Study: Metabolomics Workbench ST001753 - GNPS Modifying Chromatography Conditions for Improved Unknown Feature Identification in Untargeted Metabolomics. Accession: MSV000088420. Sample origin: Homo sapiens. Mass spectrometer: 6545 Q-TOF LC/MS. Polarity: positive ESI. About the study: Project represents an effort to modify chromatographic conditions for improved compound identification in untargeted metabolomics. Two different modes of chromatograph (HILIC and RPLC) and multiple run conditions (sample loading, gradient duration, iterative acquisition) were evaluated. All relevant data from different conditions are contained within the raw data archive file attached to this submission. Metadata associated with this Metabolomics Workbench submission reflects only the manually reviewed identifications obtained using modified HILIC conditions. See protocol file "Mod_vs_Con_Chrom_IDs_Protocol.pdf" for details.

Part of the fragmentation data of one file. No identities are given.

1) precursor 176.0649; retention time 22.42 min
119.0595 Th, 27
148.1102 Th, 100
148.1392 Th, 11
148.1647 Th, 3

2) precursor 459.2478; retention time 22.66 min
45.0452 Th, 100
46.0382 Th, 4
59.0606 Th, 4
110.0212 Th, 5
119.0858 Th, 14
123.0420 Th, 5
181.0789 Th, 5
194.1209 Th, 3
214.1414 Th, 4
271.1280 Th, 5
323.1851 Th, 4
387.1212 Th, 5
415.2131 Th, 4

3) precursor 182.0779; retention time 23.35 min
83.0849 Th, 15
110.0552 Th, 39
182.0779 Th, 100

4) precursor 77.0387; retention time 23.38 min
51.0230 Th, 100
74.0156 Th, 19
77.0386 Th, 47

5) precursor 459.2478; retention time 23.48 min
45.0452 Th, 100
119.0841 Th, 16
137.0539 Th, 4
138.0640 Th, 12
226.0566 Th, 3
239.1213 Th, 3
253.1423 Th, 4
269.1345 Th, 5
295.1221 Th, 4
297.1312 Th, 6
304.1160 Th, 6
329.1628 Th, 5
343.1751 Th, 4
347.1390 Th, 9
352.1583 Th, 6
441.2056 Th, 3

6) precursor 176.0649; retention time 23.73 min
117.0535 Th, 100

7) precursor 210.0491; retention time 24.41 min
118.9966 Th, 17
121.0878 Th, 7
192.0999 Th, 13
210.0478 Th, 100

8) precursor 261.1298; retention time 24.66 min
158.0627 Th, 5
162.0973 Th, 7
186.0579 Th, 10
261.1310 Th, 100

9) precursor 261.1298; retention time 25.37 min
55.0537 Th, 19
81.0693 Th, 12
158.0180 Th, 15
158.0406 Th, 4
191.0324 Th, 8
191.0898 Th, 15
200.0395 Th, 26
261.1309 Th, 100

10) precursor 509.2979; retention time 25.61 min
45.0448 Th, 10
74.0343 Th, 8
86.0953 Th, 3
104.1072 Th, 100
176.0637 Th, 6
184.0718 Th, 33
252.1842 Th, 3
307.2311 Th, 5
326.2352 Th, 4
492.2824 Th, 4
509.2973 Th, 89

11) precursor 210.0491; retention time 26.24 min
67.0517 Th, 66
69.0684 Th, 100
99.0947 Th, 4

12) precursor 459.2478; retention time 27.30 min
45.0451 Th, 100
73.0281 Th, 5
99.0782 Th, 3
103.0387 Th, 9
119.0844 Th, 10
125.0926 Th, 8
135.0783 Th, 6
160.0368 Th, 7
175.0973 Th, 5
181.0824 Th, 4
183.0633 Th, 7
235.1608 Th, 4
249.0587 Th, 7
253.1040 Th, 3
255.1219 Th, 10
265.0368 Th, 5
329.1572 Th, 7
347.1716 Th, 7

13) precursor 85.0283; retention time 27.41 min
43.0174 Th, 22
44.9976 Th, 69
45.0251 Th, 2
57.0335 Th, 69
85.0286 Th, 100

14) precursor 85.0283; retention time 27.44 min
43.0174 Th, 71
44.9977 Th, 100
57.0338 Th, 58
85.0278 Th, 80

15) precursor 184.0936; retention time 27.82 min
45.0335 Th, 77
102.0900 Th, 56
104.1029 Th, 62
124.9981 Th, 100
125.0199 Th, 95

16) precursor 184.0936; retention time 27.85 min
45.0339 Th, 55
84.9602 Th, 38
86.9486 Th, 15
102.0900 Th, 54
125.0026 Th, 100
125.0326 Th, 10
125.0484 Th, 6
138.1263 Th, 54

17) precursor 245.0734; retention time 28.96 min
140.0706 Th, 16
156.9726 Th, 8
199.1337 Th, 13
217.1686 Th, 31
245.0718 Th, 100

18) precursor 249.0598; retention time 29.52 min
62.9810 Th, 3
71.0498 Th, 22
80.9466 Th, 3
84.0448 Th, 11
118.9938 Th, 21
119.0341 Th, 1
125.0899 Th, 23
125.1030 Th, 14
125.1533 Th, 1
138.0633 Th, 4
164.0917 Th, 7
177.1277 Th, 2
232.1341 Th, 6
249.0597 Th, 100

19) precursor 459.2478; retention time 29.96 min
45.0449 Th, 100
60.0566 Th, 7
116.0699 Th, 14
135.0801 Th, 7
136.8492 Th, 5
153.0870 Th, 7
188.1021 Th, 3
223.0948 Th, 5
269.1283 Th, 4
271.1180 Th, 10
311.1357 Th, 7
312.1517 Th, 5
415.2010 Th, 4

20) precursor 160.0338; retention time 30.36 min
59.0720 Th, 61
62.9888 Th, 13
70.0655 Th, 100
114.0918 Th, 35
118.0569 Th, 27
131.0654 Th, 33
133.0804 Th, 85
133.1311 Th, 4

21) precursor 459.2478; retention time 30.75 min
45.0453 Th, 100
59.0575 Th, 5
69.0353 Th, 6
109.0629 Th, 20
116.0678 Th, 4
119.0844 Th, 18
137.0570 Th, 11
139.0382 Th, 8
197.0740 Th, 5
197.1159 Th, 4
237.1097 Th, 9
245.0695 Th, 6
271.0884 Th, 6
271.1072 Th, 8
347.1745 Th, 12
377.1899 Th, 3
450.1787 Th, 12
459.2497 Th, 10

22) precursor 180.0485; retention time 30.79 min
120.0165 Th, 100
120.0668 Th, 4
134.0597 Th, 11
162.1231 Th, 83
180.0448 Th, 86

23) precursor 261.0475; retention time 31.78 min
137.0595 Th, 100
185.1279 Th, 24
188.1082 Th, 100
215.0623 Th, 25

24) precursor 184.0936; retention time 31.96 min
72.0869 Th, 18
80.9721 Th, 42
81.0690 Th, 43
97.0992 Th, 22
98.9834 Th, 100
100.0463 Th, 28
122.0564 Th, 10
124.9993 Th, 33
126.1231 Th, 40

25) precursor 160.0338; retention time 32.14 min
83.0465 Th, 26
100.0724 Th, 27
128.0502 Th, 24
160.0348 Th, 100

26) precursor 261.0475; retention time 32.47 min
138.1022 Th, 100
179.1450 Th, 68

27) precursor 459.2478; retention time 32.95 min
45.0453 Th, 100
79.0536 Th, 6
119.0861 Th, 14
120.0878 Th, 9
123.0406 Th, 10
133.0806 Th, 4
137.0539 Th, 4
163.0772 Th, 3
197.0554 Th, 6
211.0910 Th, 4
255.1501 Th, 4
291.2256 Th, 3
331.9955 Th, 6
385.1853 Th, 3
415.2018 Th, 3
442.8044 Th, 4

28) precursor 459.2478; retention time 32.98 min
45.0453 Th, 100
89.0564 Th, 4
95.0841 Th, 5
119.0872 Th, 13
120.0869 Th, 6
123.0419 Th, 20
135.0791 Th, 11
182.0520 Th, 6
193.0860 Th, 5
209.1093 Th, 6
219.0951 Th, 7
223.0846 Th, 11
235.0942 Th, 5
251.1193 Th, 7
256.1222 Th, 7
284.0905 Th, 7
318.9963 Th, 4
367.7951 Th, 6

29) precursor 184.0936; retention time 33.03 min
69.0707 Th, 100
111.0798 Th, 53
124.9996 Th, 73
182.0795 Th, 9

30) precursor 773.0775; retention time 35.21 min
148.0028 Th, 3
273.0140 Th, 4
398.0313 Th, 23
399.0385 Th, 4
523.0452 Th, 100
524.0432 Th, 6
648.0572 Th, 6
773.0814 Th, 13

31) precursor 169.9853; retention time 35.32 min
44.0509 Th, 79
93.0676 Th, 34
96.0803 Th, 92
101.0488 Th, 53
101.0733 Th, 5
135.1145 Th, 100
135.1494 Th, 6

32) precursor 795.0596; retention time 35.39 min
184.0696 Th, 13
294.9929 Th, 14
420.0139 Th, 83
421.0182 Th, 7
489.2330 Th, 9
545.0267 Th, 100
545.5241 Th, 9
546.0381 Th, 8
648.0535 Th, 6
670.0450 Th, 31
671.3955 Th, 3
721.5760 Th, 4
749.9799 Th, 5
786.4372 Th, 6

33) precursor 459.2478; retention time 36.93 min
45.0453 Th, 100
59.0599 Th, 18
119.0847 Th, 17
123.0772 Th, 13
133.0839 Th, 11
135.0761 Th, 4
165.0518 Th, 7
195.0936 Th, 4
237.1071 Th, 3
253.1024 Th, 3
255.1189 Th, 6
278.1452 Th, 4
285.1416 Th, 5
316.1795 Th, 5
329.1357 Th, 5
415.3239 Th, 8
442.7993 Th, 4

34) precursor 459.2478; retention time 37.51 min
45.0452 Th, 100
97.0658 Th, 12
99.1200 Th, 4
119.0850 Th, 36
133.0837 Th, 6
135.0803 Th, 8
139.0731 Th, 12
181.0783 Th, 9
213.0495 Th, 5
223.0842 Th, 5
226.0438 Th, 6
312.1443 Th, 4
396.2140 Th, 3
397.1985 Th, 8
399.1392 Th, 3
416.1644 Th, 4

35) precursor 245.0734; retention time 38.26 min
43.0545 Th, 20
70.0656 Th, 17
125.0330 Th, 9
135.1150 Th, 22
245.0737 Th, 100

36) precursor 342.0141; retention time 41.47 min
109.9999 Th, 8
133.0848 Th, 10
138.0238 Th, 6
156.1419 Th, 4
161.1292 Th, 8
166.0551 Th, 10
174.0197 Th, 4
204.0996 Th, 9
210.0468 Th, 36
222.1087 Th, 3
236.0249 Th, 20
238.0002 Th, 7
239.0122 Th, 4
239.2289 Th, 4
254.0338 Th, 22
297.9906 Th, 9
298.0223 Th, 7
342.0126 Th, 100

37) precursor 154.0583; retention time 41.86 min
92.0476 Th, 15
107.0092 Th, 46
107.0392 Th, 5
108.0795 Th, 100
109.0743 Th, 33
136.0748 Th, 55
137.0821 Th, 22

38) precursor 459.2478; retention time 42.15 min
45.0451 Th, 100
46.0411 Th, 8
59.0571 Th, 6
101.0589 Th, 5
113.0594 Th, 6
119.0836 Th, 25
132.0753 Th, 13
133.0832 Th, 9
135.0796 Th, 6
177.1113 Th, 5
214.1418 Th, 7
221.1413 Th, 4
301.1428 Th, 6
311.1452 Th, 6
441.8068 Th, 4

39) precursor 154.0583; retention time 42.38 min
84.0884 Th, 53
109.0630 Th, 52
111.0672 Th, 51
126.0893 Th, 100

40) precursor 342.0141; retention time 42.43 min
43.0546 Th, 6
45.0459 Th, 8
51.9395 Th, 5
112.0148 Th, 7
124.9908 Th, 5
129.1007 Th, 8
151.0264 Th, 6
153.1270 Th, 5
166.0547 Th, 15
210.0441 Th, 33
211.2289 Th, 4
238.8730 Th, 6
254.0343 Th, 6
285.8967 Th, 8
298.0219 Th, 12
307.2519 Th, 6
323.9990 Th, 9
342.0144 Th, 100

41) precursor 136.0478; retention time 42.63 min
67.0516 Th, 25
80.0552 Th, 69
81.0527 Th, 34
108.0788 Th, 72
109.0475 Th, 100
109.0728 Th, 89
109.1073 Th, 6

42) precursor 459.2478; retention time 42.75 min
45.0451 Th, 100
83.0446 Th, 3
104.1042 Th, 10
119.0862 Th, 20
132.0742 Th, 13
135.0803 Th, 7
179.0744 Th, 4
205.1073 Th, 4
237.1092 Th, 4
250.1468 Th, 5
311.1411 Th, 5
339.0351 Th, 5
386.1815 Th, 10
387.1187 Th, 5
413.3678 Th, 4
427.9330 Th, 5
459.2508 Th, 13

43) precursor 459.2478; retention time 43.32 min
45.0453 Th, 100
89.0575 Th, 10
119.0849 Th, 30
129.0516 Th, 10
134.0197 Th, 4
135.0820 Th, 9
197.0783 Th, 3
239.1278 Th, 5
269.1342 Th, 4
278.8037 Th, 7
281.1379 Th, 7
399.2333 Th, 7
415.2113 Th, 3
439.0616 Th, 6

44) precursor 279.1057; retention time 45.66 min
45.0452 Th, 5
129.0723 Th, 5
151.0474 Th, 100
188.1240 Th, 14
198.1113 Th, 11
200.9692 Th, 8
203.1050 Th, 6
219.1743 Th, 13
221.1173 Th, 7
261.1039 Th, 10

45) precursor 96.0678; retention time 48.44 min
54.0345 Th, 69
81.0452 Th, 100
94.0651 Th, 10

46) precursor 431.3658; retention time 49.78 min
45.0453 Th, 100
46.0483 Th, 9
89.0594 Th, 4
99.0413 Th, 8
119.0857 Th, 12
129.0517 Th, 5
135.0770 Th, 13
140.0791 Th, 6
184.0737 Th, 40
225.0528 Th, 9
253.1361 Th, 3
256.0158 Th, 8
321.1956 Th, 5
329.8701 Th, 7
414.8063 Th, 6

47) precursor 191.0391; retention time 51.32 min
62.9806 Th, 41
81.0691 Th, 6
95.0850 Th, 43
105.0717 Th, 66
134.0945 Th, 100
134.1252 Th, 11
151.1067 Th, 38
173.0326 Th, 58
173.0629 Th, 5

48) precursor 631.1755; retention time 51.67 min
89.0602 Th, 5
129.0627 Th, 9
147.0758 Th, 100
339.0396 Th, 31
354.2130 Th, 20
485.1046 Th, 70
486.1148 Th, 20
507.0957 Th, 8
527.1451 Th, 4
529.0784 Th, 6
545.2527 Th, 12
567.0341 Th, 10

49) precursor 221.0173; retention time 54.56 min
45.0331 Th, 100
190.9085 Th, 45

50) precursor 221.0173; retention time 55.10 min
45.0343 Th, 48
89.0579 Th, 31
176.9920 Th, 16
204.1107 Th, 9
221.0150 Th, 100

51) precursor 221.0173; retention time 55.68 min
69.0320 Th, 66
133.1006 Th, 100
133.1358 Th, 4
177.0879 Th, 85
179.9742 Th, 3
193.1100 Th, 78

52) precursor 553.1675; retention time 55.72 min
88.0824 Th, 5
104.1072 Th, 21
236.9910 Th, 10
237.9917 Th, 4
296.0638 Th, 100
297.0708 Th, 5
553.1612 Th, 5

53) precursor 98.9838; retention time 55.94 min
62.9628 Th, 12
80.9735 Th, 100
98.9849 Th, 12

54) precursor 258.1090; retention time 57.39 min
44.0504 Th, 4
60.0810 Th, 10
86.0960 Th, 17
98.9843 Th, 8
104.1065 Th, 100
124.9997 Th, 15
184.0714 Th, 6
258.1125 Th, 9

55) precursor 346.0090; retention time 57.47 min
83.9540 Th, 19
112.0993 Th, 100
140.0028 Th, 17
142.0144 Th, 15
169.0424 Th, 38
176.0669 Th, 15
183.9951 Th, 19
186.0449 Th, 36
187.0517 Th, 23
197.0364 Th, 46
199.0158 Th, 56
212.0219 Th, 27
214.0368 Th, 31
214.0779 Th, 15
243.0061 Th, 20
258.0253 Th, 65
302.0192 Th, 40
303.0224 Th, 42

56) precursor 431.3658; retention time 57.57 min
45.0453 Th, 100
89.0594 Th, 6
99.0446 Th, 9
119.0852 Th, 51
123.0791 Th, 13
133.0845 Th, 5
135.0790 Th, 20
156.0916 Th, 5
174.1349 Th, 5
175.1417 Th, 3
200.0600 Th, 7
280.1881 Th, 9
363.0089 Th, 5
415.2547 Th, 7

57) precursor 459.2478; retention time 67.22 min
45.0452 Th, 100
46.0483 Th, 11
59.0596 Th, 8
119.0848 Th, 37
361.0217 Th, 33
376.8274 Th, 11
403.2151 Th, 4
441.8007 Th, 6

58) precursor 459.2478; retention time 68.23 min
45.0450 Th, 100
58.0739 Th, 8
74.0967 Th, 14
89.0572 Th, 7
119.0833 Th, 8
214.1762 Th, 3
361.0200 Th, 37
362.0213 Th, 11
376.9873 Th, 5
441.8073 Th, 17

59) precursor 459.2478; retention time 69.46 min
45.0451 Th, 100
46.0480 Th, 8
99.0426 Th, 10
100.1115 Th, 13
111.0449 Th, 5
119.0823 Th, 8
121.0460 Th, 5
135.0791 Th, 12
186.1567 Th, 16
216.1373 Th, 4
224.1986 Th, 9
237.1044 Th, 19
297.1080 Th, 5
361.0172 Th, 39
432.8957 Th, 4
441.8039 Th, 7

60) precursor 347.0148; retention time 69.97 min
113.1070 Th, 100
135.0792 Th, 12
141.9949 Th, 13
153.0111 Th, 12
153.0293 Th, 10
169.0379 Th, 9
187.0524 Th, 17
197.0326 Th, 30
203.9895 Th, 13
213.0332 Th, 15
214.0315 Th, 12
215.0463 Th, 19
241.0231 Th, 11
259.0366 Th, 45
270.1620 Th, 10
303.0287 Th, 60
304.0320 Th, 9
347.0124 Th, 36
